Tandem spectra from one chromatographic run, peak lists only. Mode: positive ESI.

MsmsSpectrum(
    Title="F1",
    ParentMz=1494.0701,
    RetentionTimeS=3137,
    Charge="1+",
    mzs=np.array([706.870, 707.804, 720.943, 730.967, 731.869, 785.105, 785.955, 786.886, 787.943, 788.968, 802.992, 806.938, 1475.468, 1476.568]),
    intensities=np.array([999, 411, 229, 130, 117, 272, 125, 730, 521, 858, 118, 103, 96, 104])
)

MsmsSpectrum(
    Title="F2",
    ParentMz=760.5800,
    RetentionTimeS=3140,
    mzs=np.array([184.150, 185.221, 186.172, 575.676, 619.690, 742.826]),
    intensities=np.array([999, 54, 36, 619, 92, 218])
)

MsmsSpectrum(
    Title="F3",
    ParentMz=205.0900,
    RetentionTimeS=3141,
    mzs=np.array([97.093, 143.094, 146.191, 148.993, 164.141]),
    intensities=np.array([49, 33, 46, 999, 35])
)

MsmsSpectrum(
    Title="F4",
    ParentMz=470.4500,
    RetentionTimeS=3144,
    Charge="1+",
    mzs=np.array([123.117, 124.120, 311.294, 312.298, 313.301, 328.321, 329.324, 330.327, 368.352, 369.355, 370.358, 413.381, 414.384, 470.448]),
    intensities=np.array([49, 30, 88, 221, 66, 127, 283, 84, 222, 911, 381, 42, 19, 999])
)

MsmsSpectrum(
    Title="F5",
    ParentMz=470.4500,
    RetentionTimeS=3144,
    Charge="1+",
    mzs=np.array([217.255, 370.442, 371.099]),
    intensities=np.array([59, 999, 86])
)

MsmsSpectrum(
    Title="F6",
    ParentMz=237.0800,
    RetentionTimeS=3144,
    mzs=np.array([116.968, 134.978, 195.036, 237.083]),
    intensities=np.array([520, 73, 999, 127])
)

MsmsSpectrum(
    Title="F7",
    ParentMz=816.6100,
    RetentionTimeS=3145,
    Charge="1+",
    mzs=np.array([184.167, 233.103, 561.767, 629.772, 630.819, 631.784, 675.805, 731.745, 757.774, 758.856, 798.170, 798.877]),
    intensities=np.array([999, 23, 33, 72, 106, 568, 24, 40, 27, 27, 23, 127])
)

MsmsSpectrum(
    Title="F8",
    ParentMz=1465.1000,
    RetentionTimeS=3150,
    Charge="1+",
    mzs=np.array([707.760, 732.743, 733.748, 746.767, 747.778, 757.802, 758.704, 915.852, 1405.501, 1406.436]),
    intensities=np.array([27, 999, 321, 138, 53, 31, 21, 55, 28, 21])
)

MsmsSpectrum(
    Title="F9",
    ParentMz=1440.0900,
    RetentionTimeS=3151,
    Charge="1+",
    mzs=np.array([706.821, 707.807, 708.814, 720.818, 721.847, 732.829, 733.815, 734.790, 746.849, 747.864, 889.897, 890.894, 916.890, 1380.388]),
    intensities=np.array([848, 981, 182, 112, 134, 922, 999, 205, 104, 146, 53, 55, 66, 96])
)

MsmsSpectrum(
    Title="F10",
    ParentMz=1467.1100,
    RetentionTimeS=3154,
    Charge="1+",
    mzs=np.array([732.840, 733.794, 734.736, 735.717, 746.792, 747.792, 748.764, 915.787, 916.856, 917.889, 1407.391, 1408.389]),
    intensities=np.array([558, 999, 652, 103, 76, 141, 95, 24, 66, 47, 51, 22])
)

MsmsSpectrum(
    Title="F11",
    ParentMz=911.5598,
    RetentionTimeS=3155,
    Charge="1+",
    mzs=np.array([283.082, 283.810, 629.735, 650.764, 651.769, 669.792]),
    intensities=np.array([500, 67, 311, 39, 999, 60])
)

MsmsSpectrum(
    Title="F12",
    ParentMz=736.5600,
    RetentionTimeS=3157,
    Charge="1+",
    mzs=np.array([125.000, 184.073, 185.077, 186.078, 187.081, 188.082]),
    intensities=np.array([24, 999, 430, 458, 111, 23])
)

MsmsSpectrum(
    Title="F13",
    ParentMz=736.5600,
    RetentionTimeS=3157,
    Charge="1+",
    mzs=np.array([184.135, 185.133, 186.171, 187.237, 188.184, 595.745, 693.800, 718.773]),
    intensities=np.array([999, 556, 490, 106, 33, 89, 62, 33])
)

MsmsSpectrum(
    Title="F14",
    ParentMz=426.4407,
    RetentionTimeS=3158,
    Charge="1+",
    mzs=np.array([156.995, 162.172, 227.179, 268.183, 313.677, 315.687, 342.669, 370.670, 380.652, 385.252, 391.455, 394.433, 409.479, 416.449]),
    intensities=np.array([62, 55, 70, 149, 64, 90, 126, 244, 215, 94, 109, 88, 999, 77])
)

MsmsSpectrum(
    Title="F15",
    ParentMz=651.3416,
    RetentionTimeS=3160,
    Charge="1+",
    mzs=np.array([295.338, 296.056, 322.134, 371.223, 593.672, 594.552, 595.601, 633.039, 634.421]),
    intensities=np.array([811, 23, 428, 21, 25, 56, 59, 101, 999])
)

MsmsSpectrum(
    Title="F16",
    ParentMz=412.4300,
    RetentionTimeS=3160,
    mzs=np.array([128.099, 189.220, 270.241, 278.216, 281.241, 326.287, 342.732, 354.921, 355.817, 370.450, 377.451, 380.418, 384.664, 404.140]),
    intensities=np.array([245, 271, 999, 259, 337, 329, 635, 309, 392, 296, 575, 258, 274, 284])
)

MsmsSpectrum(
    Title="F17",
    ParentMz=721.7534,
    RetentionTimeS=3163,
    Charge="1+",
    mzs=np.array([156.074, 172.212, 184.073, 185.076, 198.089, 231.134, 268.259, 272.078, 353.885, 368.388, 400.013, 532.540, 659.297, 698.322]),
    intensities=np.array([41, 34, 999, 171, 55, 35, 36, 39, 37, 131, 38, 34, 37, 41])
)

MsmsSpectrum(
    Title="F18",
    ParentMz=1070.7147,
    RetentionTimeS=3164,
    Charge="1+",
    mzs=np.array([566.735, 584.733, 746.038, 746.899, 756.792, 908.848, 1053.201]),
    intensities=np.array([164, 999, 32, 196, 24, 383, 65])
)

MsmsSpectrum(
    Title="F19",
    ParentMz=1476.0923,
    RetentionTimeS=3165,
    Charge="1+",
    mzs=np.array([706.818, 732.819, 733.786, 742.929, 743.938, 744.834, 746.815, 758.814, 915.991, 927.931, 1109.845, 1110.696, 1417.446]),
    intensities=np.array([21, 974, 48, 34, 54, 999, 144, 126, 56, 54, 38, 21, 77])
)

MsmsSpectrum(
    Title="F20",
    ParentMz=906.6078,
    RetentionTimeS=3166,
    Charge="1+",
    mzs=np.array([254.223, 309.372, 355.246, 429.254, 603.782, 732.837, 846.793, 848.115, 848.804, 862.946, 872.038, 881.562, 888.950, 889.884]),
    intensities=np.array([310, 999, 187, 434, 147, 162, 216, 207, 168, 225, 216, 140, 717, 173])
)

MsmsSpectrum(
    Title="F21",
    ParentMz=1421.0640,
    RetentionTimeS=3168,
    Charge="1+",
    mzs=np.array([688.708, 689.794, 690.748, 704.762, 716.814, 732.760, 733.837, 734.772, 746.764, 873.878, 915.929, 1363.533]),
    intensities=np.array([93, 109, 999, 106, 31, 813, 104, 34, 147, 32, 105, 40])
)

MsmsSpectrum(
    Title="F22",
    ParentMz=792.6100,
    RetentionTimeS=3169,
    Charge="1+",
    mzs=np.array([108.077, 184.073, 185.077, 186.077, 233.068, 423.845, 430.037, 487.776, 526.846, 541.047, 626.923, 635.725, 733.540, 788.607]),
    intensities=np.array([36, 999, 216, 58, 136, 46, 41, 48, 40, 42, 42, 49, 47, 43])
)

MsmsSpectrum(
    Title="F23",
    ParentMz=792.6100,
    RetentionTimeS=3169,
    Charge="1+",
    mzs=np.array([184.110, 577.768, 604.753, 605.941, 606.925, 607.860, 609.849, 623.708, 647.728, 690.800, 733.764, 734.857, 746.913, 774.958]),
    intensities=np.array([654, 120, 155, 228, 249, 746, 458, 115, 546, 124, 999, 491, 129, 667])
)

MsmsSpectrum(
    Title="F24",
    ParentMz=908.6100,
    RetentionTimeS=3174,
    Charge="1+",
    mzs=np.array([364.337, 584.734, 603.712, 706.816, 722.833, 732.835, 746.707, 833.719, 848.987, 872.953, 873.800, 877.058, 891.036, 892.037]),
    intensities=np.array([78, 999, 281, 65, 62, 132, 137, 57, 92, 58, 96, 134, 166, 185])
)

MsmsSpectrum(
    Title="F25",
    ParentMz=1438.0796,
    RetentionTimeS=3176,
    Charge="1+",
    mzs=np.array([705.887, 706.829, 707.755, 720.806, 732.825, 733.846, 746.839, 889.941, 915.954, 916.966, 1379.416]),
    intensities=np.array([85, 922, 21, 136, 999, 82, 154, 58, 108, 30, 59])
)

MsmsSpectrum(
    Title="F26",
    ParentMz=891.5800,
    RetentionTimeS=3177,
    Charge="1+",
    mzs=np.array([538.123, 566.803, 585.624, 607.538, 629.728, 630.786, 631.814, 732.885, 760.905, 834.009, 856.093, 859.874, 873.854, 874.868]),
    intensities=np.array([34, 34, 40, 56, 83, 166, 389, 48, 54, 32, 31, 999, 307, 45])
)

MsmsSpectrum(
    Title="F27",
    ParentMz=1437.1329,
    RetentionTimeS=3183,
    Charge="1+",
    mzs=np.array([704.641, 705.809, 719.827, 732.130, 732.788, 733.772, 746.888, 888.984, 915.861, 916.883]),
    intensities=np.array([36, 621, 41, 29, 999, 41, 94, 21, 936, 46])
)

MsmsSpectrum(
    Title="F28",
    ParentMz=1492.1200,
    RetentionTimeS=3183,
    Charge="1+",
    mzs=np.array([732.842, 733.819, 734.830, 746.833, 747.837, 758.882, 759.848, 760.816, 772.890, 773.859, 916.910, 941.959, 942.945, 1432.454]),
    intensities=np.array([806, 833, 177, 115, 129, 846, 999, 240, 115, 131, 52, 49, 60, 70])
)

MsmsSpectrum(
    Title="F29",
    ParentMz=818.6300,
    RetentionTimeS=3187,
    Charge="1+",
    mzs=np.array([94.992, 142.122, 184.073, 185.077, 233.068, 234.071, 299.319, 315.733, 486.849, 582.572, 642.898]),
    intensities=np.array([34, 58, 999, 171, 310, 45, 44, 40, 43, 48, 44])
)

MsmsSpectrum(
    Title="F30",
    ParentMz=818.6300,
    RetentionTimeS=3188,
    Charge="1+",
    mzs=np.array([184.199, 233.144, 518.529, 599.803, 631.772, 633.867, 732.772, 733.752, 747.916, 758.830, 759.748, 760.867, 800.959, 801.933]),
    intensities=np.array([179, 79, 75, 87, 127, 372, 319, 999, 118, 167, 180, 233, 394, 125])
)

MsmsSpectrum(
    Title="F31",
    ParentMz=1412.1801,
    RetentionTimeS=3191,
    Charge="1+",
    mzs=np.array([705.840, 706.827, 707.796, 719.764, 720.827, 888.903, 889.931, 890.922]),
    intensities=np.array([858, 999, 221, 31, 36, 421, 619, 172])
)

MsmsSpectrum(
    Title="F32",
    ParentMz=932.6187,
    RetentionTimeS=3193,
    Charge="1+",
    mzs=np.array([358.205, 587.690, 603.877, 672.833, 703.858, 732.641, 754.726, 801.840, 837.874, 872.716, 900.944, 914.326, 915.171, 916.082]),
    intensities=np.array([349, 522, 337, 652, 336, 440, 371, 485, 369, 999, 515, 793, 834, 669])
)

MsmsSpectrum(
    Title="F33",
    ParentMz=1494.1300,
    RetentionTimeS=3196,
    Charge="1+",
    mzs=np.array([98.984, 125.000, 184.073, 185.077, 186.078]),
    intensities=np.array([39, 106, 999, 190, 77])
)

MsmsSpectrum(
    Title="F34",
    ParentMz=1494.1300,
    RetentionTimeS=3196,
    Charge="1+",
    mzs=np.array([732.825, 733.770, 734.788, 735.792, 747.829, 748.829, 749.900, 758.807, 759.811, 760.804, 761.796, 773.828, 774.810, 1434.441]),
    intensities=np.array([396, 831, 884, 448, 132, 128, 74, 362, 927, 999, 517, 122, 139, 117])
)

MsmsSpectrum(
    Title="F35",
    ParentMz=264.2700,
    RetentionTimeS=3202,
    mzs=np.array([70.012, 122.995, 133.173, 136.032, 137.021, 145.142, 151.065, 176.219, 204.089, 220.943, 235.247, 247.268, 251.919]),
    intensities=np.array([142, 72, 999, 51, 148, 213, 129, 154, 711, 313, 127, 449, 71])
)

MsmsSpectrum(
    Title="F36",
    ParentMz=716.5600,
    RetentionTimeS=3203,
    mzs=np.array([184.131, 573.753, 574.731, 575.733]),
    intensities=np.array([999, 79, 418, 483])
)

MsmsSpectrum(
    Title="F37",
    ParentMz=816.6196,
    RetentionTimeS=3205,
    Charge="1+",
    mzs=np.array([184.178, 629.872, 631.068, 631.897, 718.720, 758.335, 758.941, 783.710, 798.850]),
    intensities=np.array([381, 143, 183, 999, 21, 56, 813, 28, 31])
)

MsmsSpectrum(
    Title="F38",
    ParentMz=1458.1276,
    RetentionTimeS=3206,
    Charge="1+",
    mzs=np.array([308.242, 722.805, 726.682, 743.237, 754.813, 755.797, 803.287, 876.736, 882.842, 883.860, 884.613, 1071.208, 1117.007, 1384.264]),
    intensities=np.array([184, 80, 36, 25, 167, 106, 28, 46, 851, 999, 52, 35, 28, 29])
)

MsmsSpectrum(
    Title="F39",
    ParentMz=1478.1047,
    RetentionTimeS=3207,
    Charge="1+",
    mzs=np.array([720.765, 721.765, 732.750, 734.766, 735.755, 746.879, 758.795, 759.801, 772.828, 773.797, 903.823, 941.868, 1419.398, 1420.485]),
    intensities=np.array([817, 289, 26, 139, 57, 35, 999, 367, 144, 59, 44, 60, 40, 51])
)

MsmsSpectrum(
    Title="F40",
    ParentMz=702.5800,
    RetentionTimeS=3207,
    mzs=np.array([184.066, 364.366, 520.696, 521.693, 522.680, 540.747, 561.668, 684.729, 685.478]),
    intensities=np.array([94, 49, 37, 47, 114, 65, 154, 999, 42])
)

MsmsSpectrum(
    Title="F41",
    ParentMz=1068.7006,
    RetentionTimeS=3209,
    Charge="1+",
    mzs=np.array([546.621, 564.737, 635.472, 749.358, 863.580, 889.008, 963.465, 977.746, 1019.673, 1036.324, 1037.177, 1050.147, 1050.971, 1052.029]),
    intensities=np.array([55, 381, 88, 93, 82, 147, 43, 334, 57, 59, 108, 117, 999, 89])
)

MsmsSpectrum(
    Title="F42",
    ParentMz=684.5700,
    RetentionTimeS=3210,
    mzs=np.array([252.268, 253.272, 254.275, 256.263, 264.268, 265.272, 266.275, 282.279, 283.282, 284.285, 359.030, 505.518, 506.520]),
    intensities=np.array([119, 117, 32, 20, 975, 999, 294, 104, 112, 33, 28, 23, 34])
)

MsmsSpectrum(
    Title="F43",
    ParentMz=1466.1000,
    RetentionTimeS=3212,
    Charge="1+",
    mzs=np.array([706.810, 707.743, 732.772, 733.774, 734.754, 746.808, 747.783, 748.899, 758.765, 759.763, 915.901, 916.924, 943.962, 1406.430]),
    intensities=np.array([37, 39, 944, 999, 231, 126, 166, 31, 49, 63, 39, 58, 28, 46])
)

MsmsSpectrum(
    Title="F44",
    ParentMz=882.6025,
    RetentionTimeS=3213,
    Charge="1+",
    mzs=np.array([308.232, 555.697, 580.657, 595.864, 600.708, 603.880, 627.752, 679.801, 696.865, 723.896, 754.813, 806.875, 822.837, 864.981]),
    intensities=np.array([999, 199, 254, 277, 302, 193, 358, 214, 375, 468, 176, 244, 606, 206])
)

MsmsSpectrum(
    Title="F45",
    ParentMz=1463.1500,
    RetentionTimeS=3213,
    mzs=np.array([704.863, 705.774, 706.859, 720.046, 732.479, 733.514, 758.783, 759.897, 772.786, 941.020, 941.969, 942.934, 1403.394, 1404.411]),
    intensities=np.array([128, 580, 32, 29, 182, 41, 999, 142, 103, 78, 791, 82, 47, 32])
)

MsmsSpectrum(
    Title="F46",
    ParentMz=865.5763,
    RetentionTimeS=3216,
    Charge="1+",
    mzs=np.array([582.522, 586.740, 606.773, 664.769, 677.712, 681.733, 733.879, 734.808, 735.879, 790.997, 808.973, 834.902, 848.942, 850.093]),
    intensities=np.array([60, 97, 73, 108, 60, 140, 327, 601, 999, 94, 101, 232, 168, 183])
)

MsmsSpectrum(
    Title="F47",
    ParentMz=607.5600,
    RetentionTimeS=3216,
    mzs=np.array([137.164, 152.173, 163.199, 166.193, 265.320, 268.326, 269.315, 321.388, 322.377, 532.716, 533.676, 550.776, 551.577, 589.790]),
    intensities=np.array([106, 68, 69, 80, 999, 287, 73, 366, 534, 338, 171, 76, 294, 157])
)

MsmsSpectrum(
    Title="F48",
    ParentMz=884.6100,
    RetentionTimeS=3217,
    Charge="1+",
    mzs=np.array([281.197, 310.662, 312.280, 602.278, 604.694, 629.797, 758.816, 812.896, 824.818, 826.852, 840.422, 852.916, 866.848, 867.884]),
    intensities=np.array([150, 188, 197, 171, 354, 151, 138, 158, 278, 370, 138, 999, 834, 256])
)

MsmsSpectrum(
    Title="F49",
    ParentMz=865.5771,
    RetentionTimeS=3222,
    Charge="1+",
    mzs=np.array([291.190, 583.427, 605.744, 680.865, 732.850, 733.886, 734.782, 735.833, 759.952, 806.983, 829.986, 833.925, 846.810, 847.893]),
    intensities=np.array([28, 36, 179, 60, 119, 400, 999, 45, 29, 65, 30, 121, 43, 102])
)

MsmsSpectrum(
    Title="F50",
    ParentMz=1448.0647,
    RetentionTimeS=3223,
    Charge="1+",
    mzs=np.array([689.858, 690.874, 714.887, 716.793, 732.901, 733.784, 742.990, 746.906, 758.858, 759.667, 854.933, 900.197, 916.054, 1412.977]),
    intensities=np.array([68, 256, 167, 999, 579, 175, 59, 131, 588, 36, 40, 49, 71, 89])
)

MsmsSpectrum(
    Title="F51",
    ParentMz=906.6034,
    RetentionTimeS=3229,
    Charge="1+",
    mzs=np.array([310.090, 564.302, 646.741, 662.671, 718.203, 762.009, 766.051, 772.955, 843.262, 861.926, 862.859, 875.023, 888.837, 889.488]),
    intensities=np.array([182, 529, 999, 173, 203, 255, 337, 349, 394, 225, 255, 303, 379, 370])
)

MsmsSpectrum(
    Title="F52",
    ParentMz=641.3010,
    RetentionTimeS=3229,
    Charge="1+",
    mzs=np.array([249.314, 340.125, 622.799, 624.323, 625.063]),
    intensities=np.array([37, 234, 53, 999, 23])
)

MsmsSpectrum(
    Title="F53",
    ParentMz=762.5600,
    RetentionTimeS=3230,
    mzs=np.array([125.000, 184.073, 185.077, 186.077, 187.081]),
    intensities=np.array([34, 999, 197, 191, 48])
)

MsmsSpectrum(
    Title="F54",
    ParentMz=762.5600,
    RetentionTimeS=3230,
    mzs=np.array([184.149, 185.110, 186.108, 186.961, 577.745, 578.717, 621.815, 744.901]),
    intensities=np.array([951, 375, 248, 62, 999, 23, 62, 34])
)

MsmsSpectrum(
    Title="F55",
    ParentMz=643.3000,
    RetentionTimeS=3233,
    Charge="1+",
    mzs=np.array([267.334, 268.317, 340.153, 341.128, 342.225, 624.324, 625.752, 626.460, 627.279]),
    intensities=np.array([542, 184, 85, 134, 212, 32, 253, 999, 24])
)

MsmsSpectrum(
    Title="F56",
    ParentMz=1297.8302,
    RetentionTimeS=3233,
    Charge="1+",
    mzs=np.array([539.768, 636.426, 690.382, 758.842, 760.056, 760.942, 909.882, 918.474, 989.145, 1007.161, 1205.490, 1206.834, 1249.016, 1279.508]),
    intensities=np.array([74, 140, 121, 999, 218, 323, 77, 86, 60, 149, 109, 71, 110, 62])
)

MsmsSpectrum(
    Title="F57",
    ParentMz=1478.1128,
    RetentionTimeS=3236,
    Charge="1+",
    mzs=np.array([720.764, 721.385, 732.851, 734.811, 746.849, 758.787, 759.869, 772.802, 903.940, 941.870, 1419.472]),
    intensities=np.array([919, 47, 38, 137, 56, 999, 38, 176, 55, 74, 56])
)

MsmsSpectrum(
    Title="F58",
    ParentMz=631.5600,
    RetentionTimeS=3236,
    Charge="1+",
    mzs=np.array([135.174, 161.191, 271.340, 344.157, 345.261, 346.384, 396.389, 539.843, 557.751, 573.903, 575.668, 589.786, 613.831, 614.724]),
    intensities=np.array([165, 126, 442, 153, 301, 184, 247, 142, 673, 187, 904, 129, 999, 970])
)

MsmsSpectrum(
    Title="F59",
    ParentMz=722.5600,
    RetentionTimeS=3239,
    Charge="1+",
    mzs=np.array([184.171, 185.141, 186.121, 597.694, 598.693]),
    intensities=np.array([999, 201, 27, 147, 72])
)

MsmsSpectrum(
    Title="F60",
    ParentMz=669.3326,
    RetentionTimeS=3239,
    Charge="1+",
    mzs=np.array([496.764, 544.709, 545.745, 549.715, 552.814, 557.592, 571.655, 612.632, 613.625, 624.700, 633.856, 650.782, 651.809, 652.582]),
    intensities=np.array([141, 250, 285, 148, 473, 134, 172, 178, 436, 204, 129, 448, 901, 999])
)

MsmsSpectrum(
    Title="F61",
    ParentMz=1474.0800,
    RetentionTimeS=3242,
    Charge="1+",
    mzs=np.array([714.751, 715.774, 716.818, 728.868, 729.873, 730.969, 758.802, 759.873, 760.883, 772.887, 773.945, 942.204, 942.970, 1414.700]),
    intensities=np.array([412, 326, 647, 49, 39, 80, 999, 480, 99, 85, 66, 41, 51, 33])
)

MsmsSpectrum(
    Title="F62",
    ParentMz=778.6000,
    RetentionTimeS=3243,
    mzs=np.array([184.086, 476.518, 591.749, 592.759, 593.741, 637.406, 638.243, 650.082, 651.110, 719.699, 720.750, 733.693, 760.902, 761.801]),
    intensities=np.array([507, 103, 131, 117, 999, 276, 132, 104, 131, 375, 479, 168, 170, 107])
)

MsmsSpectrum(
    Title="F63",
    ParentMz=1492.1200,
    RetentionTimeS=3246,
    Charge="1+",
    mzs=np.array([732.778, 733.760, 734.777, 746.789, 747.770, 758.789, 759.786, 760.775, 772.860, 773.789, 915.841, 916.877, 942.952, 1432.507]),
    intensities=np.array([840, 867, 189, 121, 129, 878, 999, 228, 146, 169, 47, 76, 69, 102])
)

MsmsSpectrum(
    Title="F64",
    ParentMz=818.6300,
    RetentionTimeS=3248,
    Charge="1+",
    mzs=np.array([184.111, 184.873, 605.873, 631.238, 631.874, 632.797, 633.894, 635.883, 759.847, 760.782, 800.844, 801.719]),
    intensities=np.array([999, 29, 24, 21, 98, 53, 205, 26, 52, 138, 163, 22])
)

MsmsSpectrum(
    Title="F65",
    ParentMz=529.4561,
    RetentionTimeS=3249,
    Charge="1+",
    mzs=np.array([398.726, 412.694, 455.883, 466.802, 471.824, 473.564, 493.671, 510.686, 511.708, 512.586]),
    intensities=np.array([68, 999, 26, 50, 31, 49, 39, 54, 347, 51])
)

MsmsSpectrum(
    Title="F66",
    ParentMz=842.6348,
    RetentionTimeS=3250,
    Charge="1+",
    mzs=np.array([184.143, 587.730, 655.818, 656.851, 657.841, 658.945, 744.877, 784.893, 810.979, 824.890]),
    intensities=np.array([47, 26, 108, 165, 999, 37, 21, 46, 38, 84])
)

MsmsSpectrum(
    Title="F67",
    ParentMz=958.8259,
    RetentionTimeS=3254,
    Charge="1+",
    mzs=np.array([355.191, 520.538, 551.859, 704.577, 760.948, 865.163, 870.088, 896.906, 899.073, 901.108, 906.081, 924.087, 926.860, 941.153]),
    intensities=np.array([160, 142, 120, 182, 258, 148, 188, 130, 122, 260, 172, 276, 999, 643])
)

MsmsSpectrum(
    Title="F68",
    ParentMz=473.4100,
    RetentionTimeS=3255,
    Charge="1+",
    mzs=np.array([113.103, 132.166, 135.030, 136.036, 137.047, 247.119, 248.210, 249.214, 358.748, 359.669, 361.375, 417.432, 454.660, 456.355]),
    intensities=np.array([35, 70, 359, 164, 122, 160, 226, 190, 45, 169, 999, 161, 44, 71])
)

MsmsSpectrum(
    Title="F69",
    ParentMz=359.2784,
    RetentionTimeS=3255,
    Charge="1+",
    mzs=np.array([89.088, 117.145, 134.994, 149.146, 161.204, 171.215, 183.215, 185.209, 233.866, 247.303, 257.304, 271.102, 299.355, 315.385]),
    intensities=np.array([113, 84, 999, 56, 46, 110, 89, 52, 83, 546, 123, 57, 69, 95])
)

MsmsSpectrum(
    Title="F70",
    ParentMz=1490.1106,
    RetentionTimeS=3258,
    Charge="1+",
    mzs=np.array([732.775, 746.913, 758.799, 759.796, 772.839, 915.787, 941.951, 1431.546]),
    intensities=np.array([888, 137, 999, 32, 162, 45, 62, 54])
)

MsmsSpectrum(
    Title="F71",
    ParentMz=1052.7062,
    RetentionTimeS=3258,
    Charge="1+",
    mzs=np.array([548.694, 566.756, 710.867, 728.787, 872.953, 890.913, 1021.206, 1034.980]),
    intensities=np.array([361, 108, 95, 47, 119, 188, 21, 999])
)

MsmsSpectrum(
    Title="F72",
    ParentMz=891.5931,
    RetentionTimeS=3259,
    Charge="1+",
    mzs=np.array([583.756, 607.542, 631.784, 746.732, 758.903, 759.812, 760.822, 859.926, 873.907]),
    intensities=np.array([23, 37, 331, 21, 96, 309, 999, 69, 115])
)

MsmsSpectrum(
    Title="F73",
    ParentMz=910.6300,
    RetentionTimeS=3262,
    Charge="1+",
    mzs=np.array([308.291, 575.804, 603.793, 605.860, 715.271, 716.784, 717.648, 724.788, 793.922, 820.857, 852.962, 878.935, 893.053, 894.117]),
    intensities=np.array([163, 97, 282, 189, 93, 999, 94, 353, 96, 113, 397, 352, 459, 93])
)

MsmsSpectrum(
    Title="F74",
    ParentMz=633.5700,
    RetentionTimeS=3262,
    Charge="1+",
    mzs=np.array([135.151, 136.153, 137.169, 147.153, 161.203, 189.221, 192.246, 206.233, 273.336, 558.757, 559.715, 576.775, 577.776, 615.790]),
    intensities=np.array([192, 157, 235, 172, 145, 151, 301, 211, 423, 641, 999, 290, 427, 202])
)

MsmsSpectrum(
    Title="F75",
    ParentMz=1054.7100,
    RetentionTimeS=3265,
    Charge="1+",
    mzs=np.array([498.506, 548.840, 549.826, 550.633, 551.335, 566.737, 567.734, 711.899, 712.913, 873.906, 874.940, 892.336, 893.062, 1036.981]),
    intensities=np.array([57, 104, 240, 151, 39, 42, 39, 37, 69, 63, 173, 47, 100, 999])
)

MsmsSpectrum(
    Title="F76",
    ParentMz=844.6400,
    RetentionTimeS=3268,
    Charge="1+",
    mzs=np.array([184.099, 185.073, 233.164, 580.777, 612.860, 657.921, 659.891, 758.931, 759.905, 784.931, 785.889, 786.921, 812.968, 826.974]),
    intensities=np.array([258, 85, 77, 55, 84, 53, 999, 253, 317, 119, 118, 393, 104, 215])
)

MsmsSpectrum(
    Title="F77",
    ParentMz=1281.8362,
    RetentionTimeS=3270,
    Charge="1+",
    mzs=np.array([542.086, 649.054, 758.815, 785.865, 787.961, 789.867, 812.086, 829.106, 861.713, 874.653, 944.136, 989.877, 1156.094, 1264.514]),
    intensities=np.array([174, 206, 999, 191, 157, 367, 110, 179, 115, 273, 485, 105, 186, 148])
)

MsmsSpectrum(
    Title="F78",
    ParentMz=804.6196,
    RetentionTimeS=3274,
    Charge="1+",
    mzs=np.array([184.151, 246.251, 397.442, 541.848, 605.752, 617.863, 618.762, 619.761, 621.771, 663.551, 745.687, 746.846, 786.896, 788.046]),
    intensities=np.array([999, 49, 41, 29, 88, 32, 56, 296, 47, 35, 363, 128, 135, 35])
)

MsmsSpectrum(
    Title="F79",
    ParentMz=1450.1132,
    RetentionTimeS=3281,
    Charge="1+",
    mzs=np.array([690.757, 691.882, 692.779, 706.794, 758.755, 759.753, 772.804, 777.972, 875.938, 941.889, 1391.481]),
    intensities=np.array([26, 56, 999, 103, 812, 48, 164, 22, 24, 109, 66])
)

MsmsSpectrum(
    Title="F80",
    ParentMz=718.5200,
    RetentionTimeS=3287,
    mzs=np.array([184.158, 185.100, 186.066, 476.506, 477.471, 575.771, 576.771, 577.729, 578.734]),
    intensities=np.array([999, 185, 31, 23, 57, 107, 582, 927, 20])
)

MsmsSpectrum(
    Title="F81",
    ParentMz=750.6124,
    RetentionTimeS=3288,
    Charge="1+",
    mzs=np.array([121.100, 124.999, 131.070, 184.073, 185.077, 186.078, 187.081, 237.221]),
    intensities=np.array([21, 30, 33, 999, 368, 452, 79, 46])
)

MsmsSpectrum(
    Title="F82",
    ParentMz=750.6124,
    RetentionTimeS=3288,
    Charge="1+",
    mzs=np.array([184.163, 185.187, 186.214, 359.441, 361.419, 388.440, 390.480, 391.475, 392.471, 565.796, 609.763, 610.495, 707.794, 732.818]),
    intensities=np.array([122, 69, 50, 28, 24, 80, 138, 153, 98, 40, 999, 24, 44, 94])
)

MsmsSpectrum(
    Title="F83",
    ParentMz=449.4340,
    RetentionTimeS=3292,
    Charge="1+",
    mzs=np.array([151.127, 179.191, 197.232, 211.256, 225.242, 239.250, 253.287, 267.294, 281.321, 295.353, 309.361, 323.374, 365.452, 379.457]),
    intensities=np.array([273, 257, 334, 462, 490, 534, 587, 839, 826, 719, 808, 999, 820, 492])
)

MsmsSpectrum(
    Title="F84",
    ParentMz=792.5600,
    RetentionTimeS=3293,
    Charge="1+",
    mzs=np.array([184.115, 605.786, 606.799, 607.742, 608.785]),
    intensities=np.array([63, 140, 188, 999, 34])
)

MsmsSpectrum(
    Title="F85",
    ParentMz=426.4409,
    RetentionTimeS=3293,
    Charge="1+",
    mzs=np.array([269.271, 312.302, 314.062, 337.689, 342.385, 343.128, 349.410, 365.863, 369.359, 380.683, 391.422, 404.896, 407.821, 410.333]),
    intensities=np.array([286, 673, 822, 309, 420, 401, 379, 421, 381, 454, 999, 336, 816, 429])
)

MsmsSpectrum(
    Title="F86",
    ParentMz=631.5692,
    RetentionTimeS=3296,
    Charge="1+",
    mzs=np.array([133.134, 135.141, 137.160, 147.078, 149.161, 175.222, 177.228, 189.191, 221.250, 235.230, 539.794, 557.687, 575.729, 613.789]),
    intensities=np.array([147, 218, 180, 247, 410, 382, 204, 235, 159, 156, 166, 999, 511, 354])
)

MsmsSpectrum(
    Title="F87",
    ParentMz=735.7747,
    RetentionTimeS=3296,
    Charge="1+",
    mzs=np.array([184.073, 185.077, 186.078, 368.388, 369.392, 605.521]),
    intensities=np.array([999, 155, 74, 143, 95, 29])
)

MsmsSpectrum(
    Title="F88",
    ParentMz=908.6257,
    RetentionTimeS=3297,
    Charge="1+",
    mzs=np.array([312.159, 324.294, 348.368, 514.696, 587.924, 603.865, 762.808, 798.992, 848.860, 877.015, 890.134, 891.080, 892.001, 904.047]),
    intensities=np.array([464, 410, 310, 418, 716, 525, 315, 322, 796, 999, 457, 881, 412, 524])
)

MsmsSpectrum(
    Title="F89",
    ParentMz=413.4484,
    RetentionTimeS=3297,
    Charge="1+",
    mzs=np.array([129.139, 135.063, 137.138, 193.960, 214.141, 217.776, 301.302, 302.165, 354.672, 369.426, 370.686, 371.437]),
    intensities=np.array([42, 29, 28, 28, 39, 33, 108, 32, 48, 999, 87, 46])
)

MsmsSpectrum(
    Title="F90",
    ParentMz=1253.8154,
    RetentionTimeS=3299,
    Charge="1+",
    mzs=np.array([310.337, 440.218, 733.047, 770.988, 1051.169, 1100.285, 1160.912, 1181.579, 1194.170, 1195.169, 1226.000, 1235.642, 1236.688, 1237.564]),
    intensities=np.array([700, 299, 349, 390, 628, 261, 331, 593, 351, 742, 325, 848, 999, 411])
)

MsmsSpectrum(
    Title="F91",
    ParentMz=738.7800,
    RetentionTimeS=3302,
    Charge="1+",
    mzs=np.array([555.776, 597.683, 615.821, 679.668, 680.586, 693.778, 695.693, 720.785]),
    intensities=np.array([41, 256, 34, 999, 34, 23, 363, 49])
)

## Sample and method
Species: Homo sapiens
MS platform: LTQ Orbitrap Velos
Sample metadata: material: primary human airway epithelial cells; time: 48 h; method: lipidomics LC-MS/MS positive mode, HSS T3 column, LTQ Orbitrap Velos; treatment: icMERS-CoV infection
Title: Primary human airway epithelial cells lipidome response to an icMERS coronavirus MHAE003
